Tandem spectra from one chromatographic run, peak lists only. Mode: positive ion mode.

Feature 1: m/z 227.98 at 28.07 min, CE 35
186.91/999; 212.12/565; 211.08/539; 209.18/222; 210.13/217; 207.01/146; 213.10/77; 116.23/63; 195.13/58; 88.21/58

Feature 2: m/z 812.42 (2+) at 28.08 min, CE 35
737.38/999; 680.98/511; 738.02/436; 736.74/388; 788.97/251; 680.22/249; 1166.57/161; 723.58/147; 667.00/132; 1165.60/118

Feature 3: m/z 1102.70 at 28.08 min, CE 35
666.37/999; 665.26/866; 1084.66/449; 647.55/309; 648.45/290; 1044.49/224; 486.25/214; 485.24/211; 1083.91/124; 893.44/118

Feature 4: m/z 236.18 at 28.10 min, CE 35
166.10/999; 86.13/854; 87.20/432; 151.16/95

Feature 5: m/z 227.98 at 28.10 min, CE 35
186.96/999; 212.03/297; 207.20/172; 211.14/171; 209.13/124; 210.10/122; 218.61/50; 88.11/49; 213.99/35; 102.18/32

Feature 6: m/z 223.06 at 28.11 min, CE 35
207.07/999; 209.06/72

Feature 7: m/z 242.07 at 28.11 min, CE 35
224.07/999; 201.03/677; 203.90/615; 234.66/333; 157.21/286; 205.55/284; 214.11/248; 186.29/230; 226.17/228; 223.33/225

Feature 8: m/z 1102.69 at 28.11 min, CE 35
666.30/999; 665.29/782; 1084.61/360; 648.39/240; 1044.51/223; 647.33/215; 485.33/170; 486.31/136; 607.28/102; 892.37/83

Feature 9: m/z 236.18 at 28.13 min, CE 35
166.12/999; 86.09/844; 87.11/452; 151.07/103; 221.18/31

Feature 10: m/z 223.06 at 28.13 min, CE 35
207.02/999; 208.96/74

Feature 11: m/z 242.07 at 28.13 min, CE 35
223.99/999; 200.95/509; 205.88/492; 230.35/480; 182.10/478; 225.03/345; 203.99/309; 233.26/277; 221.11/272; 198.16/228

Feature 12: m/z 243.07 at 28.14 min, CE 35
225.29/999; 199.17/438; 222.77/328; 201.97/302; 215.26/270; 243.46/247; 211.23/240; 224.55/206; 88.09/203; 234.41/179

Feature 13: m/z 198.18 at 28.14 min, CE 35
83.14/999; 97.09/919; 69.05/615; 121.14/579; 81.09/578; 107.09/525; 93.18/436; 95.07/391; 114.18/315; 100.20/293

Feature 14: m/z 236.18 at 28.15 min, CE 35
166.14/999; 86.11/821; 87.08/471; 151.14/79; 221.22/44

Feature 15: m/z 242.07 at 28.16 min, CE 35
200.96/999; 224.32/590; 221.63/372; 214.10/231; 185.40/221; 204.08/217; 168.13/174; 166.07/168; 223.51/148; 188.15/138

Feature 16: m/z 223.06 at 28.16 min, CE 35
207.03/999; 209.04/75

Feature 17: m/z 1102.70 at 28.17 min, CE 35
666.23/999; 665.29/819; 1084.60/353; 1044.59/249; 647.27/201; 648.25/187; 486.24/165; 485.27/122; 487.38/91; 607.22/84

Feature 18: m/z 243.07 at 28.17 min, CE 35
225.22/999; 202.01/248; 235.70/194; 235.07/184; 215.00/180; 161.13/148; 102.15/148; 233.78/139; 211.46/118; 143.56/118

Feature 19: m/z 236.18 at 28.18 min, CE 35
166.17/999; 86.12/849; 87.23/481; 151.14/81

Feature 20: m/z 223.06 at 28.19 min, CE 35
207.08/999; 209.07/71

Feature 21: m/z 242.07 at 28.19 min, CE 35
200.89/999; 224.13/862; 227.18/561; 206.00/384; 204.14/270; 168.05/258; 232.93/243; 88.13/212; 185.10/210; 218.79/210

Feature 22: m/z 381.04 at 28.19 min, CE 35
312.97/999; 311.96/369

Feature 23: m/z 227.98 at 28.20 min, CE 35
187.04/999; 212.03/410; 211.10/265; 210.14/151; 209.12/139; 218.59/72; 207.31/67; 165.06/53; 182.13/53; 191.22/52

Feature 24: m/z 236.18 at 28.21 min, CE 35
166.07/999; 86.12/836; 87.20/439; 151.15/90; 221.19/37

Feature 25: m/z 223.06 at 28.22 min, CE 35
207.04/999; 208.97/70

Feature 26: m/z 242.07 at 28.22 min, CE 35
200.91/999; 224.17/723; 203.99/372; 232.73/235; 221.70/185; 214.30/182; 229.69/160; 195.37/137; 88.11/116; 168.11/115

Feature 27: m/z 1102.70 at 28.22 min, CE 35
666.37/999; 665.26/766; 1084.52/474; 1044.42/253; 647.30/252; 648.31/251; 486.22/202; 892.38/147; 485.30/128; 607.23/84

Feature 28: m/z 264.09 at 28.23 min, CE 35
249.04/999; 246.23/148; 235.93/100; 218.01/93; 247.02/69; 248.32/67; 223.04/39; 240.63/33; 251.17/32

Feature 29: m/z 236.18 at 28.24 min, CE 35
166.09/999; 86.14/791; 87.16/457; 151.08/93; 221.14/46

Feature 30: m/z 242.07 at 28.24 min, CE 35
204.03/999; 232.66/916; 201.18/873; 224.13/839; 220.85/481; 196.04/436; 186.46/326; 223.09/322; 200.09/315; 157.28/275

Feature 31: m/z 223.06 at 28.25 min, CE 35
207.04/999; 209.01/72

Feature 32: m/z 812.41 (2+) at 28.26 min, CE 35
737.13/999; 680.62/574; 737.95/493; 789.11/188; 681.50/184; 1166.62/153; 723.63/150; 666.70/143; 794.27/124; 802.93/123

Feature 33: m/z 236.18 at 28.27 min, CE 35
86.11/999; 166.17/961; 87.19/540; 151.06/92; 221.12/37

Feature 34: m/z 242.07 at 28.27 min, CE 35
201.09/999; 224.24/436; 203.97/324; 221.74/235; 205.88/220; 218.93/196; 214.15/184; 157.21/174; 181.74/166; 183.08/165

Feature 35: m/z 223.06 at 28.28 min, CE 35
207.02/999; 209.03/72

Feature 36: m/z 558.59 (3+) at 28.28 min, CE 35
471.71/999; 462.40/838; 503.35/252; 547.14/194; 465.81/175; 456.38/149; 546.48/129; 509.36/89; 470.97/82; 537.53/64

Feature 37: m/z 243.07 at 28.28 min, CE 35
225.20/999; 222.15/291; 201.98/190; 186.31/186; 197.13/166; 145.45/152; 233.85/141; 234.76/135; 212.51/129; 224.26/121

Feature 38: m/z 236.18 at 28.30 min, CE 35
166.18/999; 86.12/854; 87.11/491; 151.10/78; 221.25/35

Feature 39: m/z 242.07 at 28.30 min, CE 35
200.87/999; 224.25/961; 221.33/360; 223.55/286; 211.26/240; 232.90/155; 109.16/149; 206.06/144; 204.13/132; 172.08/88

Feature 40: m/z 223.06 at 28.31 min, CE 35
207.06/999; 209.03/67

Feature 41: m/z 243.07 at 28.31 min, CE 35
225.17/999; 202.12/382; 121.25/206; 199.12/194; 200.10/188; 207.10/155; 197.13/116; 212.00/105; 235.68/96; 77.19/93

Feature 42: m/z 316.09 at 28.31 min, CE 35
298.14/999; 271.95/502; 288.02/458; 270.25/403; 228.47/398; 295.13/393; 261.13/390; 273.15/387; 300.65/387; 297.28/335

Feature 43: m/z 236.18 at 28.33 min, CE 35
166.10/999; 86.09/890; 87.10/489; 151.07/74

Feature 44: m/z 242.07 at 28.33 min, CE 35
201.02/999; 203.90/687; 233.89/359; 199.23/348; 214.21/319; 102.18/303; 218.74/298; 212.31/265; 168.01/263; 224.85/256

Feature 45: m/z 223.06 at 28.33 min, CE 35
207.01/999; 209.00/67

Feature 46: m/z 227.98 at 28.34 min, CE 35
211.06/999; 187.05/511; 209.20/362; 212.12/332; 210.25/283; 207.17/221; 212.88/130; 218.26/97; 191.17/88; 200.17/82

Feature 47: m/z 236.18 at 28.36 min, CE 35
166.18/999; 86.13/873; 87.14/462; 151.10/86

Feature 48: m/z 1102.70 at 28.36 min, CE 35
666.27/999; 665.27/566; 1084.72/401; 648.36/210; 1044.59/199; 647.27/173; 485.34/168; 486.30/123; 1043.97/123; 893.42/91

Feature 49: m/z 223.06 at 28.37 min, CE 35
207.05/999; 208.96/78

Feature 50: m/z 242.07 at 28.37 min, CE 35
224.30/999; 233.32/895; 201.00/847; 204.04/580; 226.94/535; 214.17/435; 205.97/427; 158.30/270; 195.34/266; 232.50/216

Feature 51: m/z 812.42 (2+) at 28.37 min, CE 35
737.38/999; 681.10/562; 738.02/521; 736.77/498; 680.26/354; 789.11/266; 723.24/192; 1166.58/182; 1165.56/147; 667.01/147

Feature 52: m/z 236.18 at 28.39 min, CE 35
166.09/999; 86.13/951; 87.09/472; 151.14/80; 221.16/40

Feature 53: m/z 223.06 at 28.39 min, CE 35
207.03/999; 209.04/72

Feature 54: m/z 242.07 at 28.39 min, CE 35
200.95/999; 149.27/324; 204.04/323; 199.08/267; 214.14/243; 210.10/210; 224.02/177; 232.68/176; 135.22/176; 214.84/176

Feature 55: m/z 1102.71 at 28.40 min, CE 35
666.25/999; 665.26/710; 1044.44/298; 1084.68/298; 648.36/231; 647.34/229; 486.15/170; 485.25/147; 892.21/102; 608.36/98

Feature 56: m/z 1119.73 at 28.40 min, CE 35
1093.44/999; 1059.52/815; 1077.87/503; 895.85/418; 485.53/276; 1075.32/215; 987.85/195; 1101.68/80

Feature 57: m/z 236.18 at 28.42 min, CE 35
166.06/999; 86.12/834; 87.17/438; 151.15/82; 221.16/31

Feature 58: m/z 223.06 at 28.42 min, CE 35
207.03/999; 209.02/74

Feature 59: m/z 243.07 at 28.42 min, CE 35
225.15/999; 235.00/371; 233.98/327; 227.49/298; 221.08/272; 212.63/271; 206.99/255; 102.26/231; 222.60/207; 215.12/200

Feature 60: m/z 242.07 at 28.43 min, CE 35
201.05/999; 224.02/762; 206.03/508; 203.89/396; 232.35/308; 129.38/257; 197.95/232; 149.15/219; 213.30/185; 170.19/180

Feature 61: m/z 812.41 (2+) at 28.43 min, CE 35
737.33/999; 681.16/481; 737.99/419; 680.39/337; 736.69/331; 788.92/214; 1166.53/166; 1165.51/135; 667.03/130; 723.57/119

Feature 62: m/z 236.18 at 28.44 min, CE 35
166.18/999; 86.08/940; 87.10/504; 151.14/83

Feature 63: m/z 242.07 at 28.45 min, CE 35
200.90/999; 196.18/776; 206.07/737; 204.06/604; 204.99/532; 199.09/528; 221.77/494; 219.52/402; 142.24/390; 214.01/372

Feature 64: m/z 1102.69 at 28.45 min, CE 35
666.21/999; 665.19/680; 1084.53/453; 648.37/325; 1044.43/241; 647.20/224; 486.31/218; 485.34/137; 892.34/91; 971.43/74

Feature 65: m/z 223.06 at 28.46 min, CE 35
207.04/999; 208.95/71

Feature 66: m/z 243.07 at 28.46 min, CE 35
225.22/999; 196.97/551; 234.66/301; 215.03/238; 201.86/225; 88.16/196; 149.22/162; 208.21/161; 214.19/133; 235.51/122

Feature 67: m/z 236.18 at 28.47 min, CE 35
166.09/999; 86.14/872; 87.13/470; 151.13/120

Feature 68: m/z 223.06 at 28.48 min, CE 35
207.07/999; 209.09/72

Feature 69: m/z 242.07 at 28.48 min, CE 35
200.96/999; 224.18/956; 221.52/459; 204.20/386; 196.61/354; 183.98/254; 88.18/210; 229.63/160; 135.95/159; 223.28/156

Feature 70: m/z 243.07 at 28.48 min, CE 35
225.18/999; 235.39/335; 222.76/223; 197.20/219; 234.75/180; 198.89/152; 156.50/143; 198.19/114; 186.22/112; 170.92/97

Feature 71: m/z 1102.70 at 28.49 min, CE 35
666.38/999; 665.35/938; 1084.60/435; 648.32/316; 485.28/252; 647.27/240; 1044.60/209; 486.31/192; 892.48/181; 1083.78/120

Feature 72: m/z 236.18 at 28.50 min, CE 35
166.10/999; 86.10/954; 87.13/532; 150.98/87; 221.14/34

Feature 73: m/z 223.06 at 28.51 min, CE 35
207.08/999; 209.01/68

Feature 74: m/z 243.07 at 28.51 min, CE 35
225.05/999; 234.85/462; 201.22/342; 235.61/313; 233.80/305; 197.11/287; 211.40/280; 230.98/201; 169.12/189; 201.99/146

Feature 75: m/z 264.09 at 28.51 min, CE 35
249.05/999; 235.79/113; 246.27/105; 218.14/99; 247.11/70; 223.10/35; 236.92/34

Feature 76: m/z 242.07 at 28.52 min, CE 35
224.09/999; 204.14/518; 201.09/504; 157.27/458; 232.95/329; 229.73/320; 199.18/317; 205.19/257; 213.81/214; 186.24/214

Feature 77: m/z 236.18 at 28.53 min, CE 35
166.10/999; 86.12/873; 87.14/480; 151.04/100

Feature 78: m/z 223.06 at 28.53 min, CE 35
207.08/999; 208.99/71

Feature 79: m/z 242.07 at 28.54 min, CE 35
224.15/999; 200.93/829; 214.06/538; 196.05/469; 218.53/395; 213.29/389; 102.05/336; 182.22/287; 232.77/278; 167.92/277

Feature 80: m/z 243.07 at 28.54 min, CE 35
225.13/999; 202.12/370; 229.48/208; 233.70/181; 234.67/144; 177.04/129; 201.41/129; 197.16/118; 215.33/99; 88.14/95

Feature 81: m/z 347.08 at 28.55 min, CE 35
301.04/999; 329.34/849; 305.82/524; 321.90/498; 328.43/416; 338.38/256; 319.13/241; 302.05/179; 207.18/164; 230.35/137

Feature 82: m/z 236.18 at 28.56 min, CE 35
166.09/999; 86.12/912; 87.20/481; 151.20/93; 221.15/37

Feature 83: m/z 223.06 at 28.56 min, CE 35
207.06/999; 209.05/72

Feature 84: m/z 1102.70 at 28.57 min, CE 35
666.31/999; 665.44/954; 648.41/340; 1084.71/320; 1044.34/304; 485.25/254; 647.31/220; 486.23/206; 892.52/179; 1084.05/140

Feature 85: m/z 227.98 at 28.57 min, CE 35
187.00/999; 212.12/292; 211.07/204; 210.22/135; 209.19/72; 214.11/62; 200.02/47; 195.20/43; 218.71/40; 102.22/33

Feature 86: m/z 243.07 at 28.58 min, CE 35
225.20/999; 201.97/559; 182.94/403; 199.13/396; 197.13/377; 233.54/310; 222.15/257; 221.17/199; 200.80/190; 187.17/183

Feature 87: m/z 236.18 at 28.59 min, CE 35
166.11/999; 86.13/911; 87.12/488; 151.15/91; 221.15/37

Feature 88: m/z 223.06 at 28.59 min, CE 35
207.10/999; 209.02/77

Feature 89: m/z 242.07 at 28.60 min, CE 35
201.00/999; 224.28/625; 204.05/549; 222.36/519; 223.28/382; 225.15/364; 221.30/327; 205.95/258; 229.34/256; 210.55/239

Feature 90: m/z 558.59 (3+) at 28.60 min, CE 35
471.72/999; 462.47/916; 503.39/259; 547.16/141; 456.57/126; 461.82/102; 546.51/101; 465.77/96; 471.00/92; 543.91/56

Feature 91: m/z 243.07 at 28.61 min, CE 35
234.62/999; 235.67/922; 225.10/841; 202.07/606; 116.20/388; 211.28/348; 199.01/332; 222.38/306; 88.08/241; 200.11/210

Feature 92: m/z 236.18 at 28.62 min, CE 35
166.09/999; 86.11/898; 87.09/496; 151.03/82; 221.15/39

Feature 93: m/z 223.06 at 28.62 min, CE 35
207.04/999; 208.99/78

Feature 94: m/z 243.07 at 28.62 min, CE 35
225.27/999; 187.08/351; 235.22/336; 224.46/326; 102.07/273; 201.93/266; 173.37/234; 199.18/222; 219.42/220; 222.02/184

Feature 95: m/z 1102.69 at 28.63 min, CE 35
666.27/999; 665.23/687; 1084.66/390; 1044.33/286; 648.29/211; 485.35/211; 647.30/210; 486.27/169; 892.38/156; 893.39/109

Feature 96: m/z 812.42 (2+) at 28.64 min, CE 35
737.64/999; 736.79/418; 681.03/408; 789.10/224; 680.20/180; 723.28/142; 1166.60/127; 1165.55/112; 794.46/109; 666.75/86

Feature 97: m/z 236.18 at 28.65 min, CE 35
166.14/999; 86.10/937; 87.16/497; 151.18/89; 221.11/42

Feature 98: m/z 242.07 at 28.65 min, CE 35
201.11/999; 224.21/876; 218.82/517; 206.01/271; 203.91/264; 149.08/239; 196.13/234; 198.17/222; 221.15/201; 220.41/176

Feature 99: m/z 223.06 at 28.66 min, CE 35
207.07/999; 209.07/71

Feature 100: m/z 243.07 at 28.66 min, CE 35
225.21/999; 234.01/348; 224.54/298; 235.02/296; 222.02/295; 202.15/215; 242.75/193; 222.83/174; 158.96/159; 231.25/151

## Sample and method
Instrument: LTQ-FT (Thermo Fisher Scientific)
Run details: blank injection
Data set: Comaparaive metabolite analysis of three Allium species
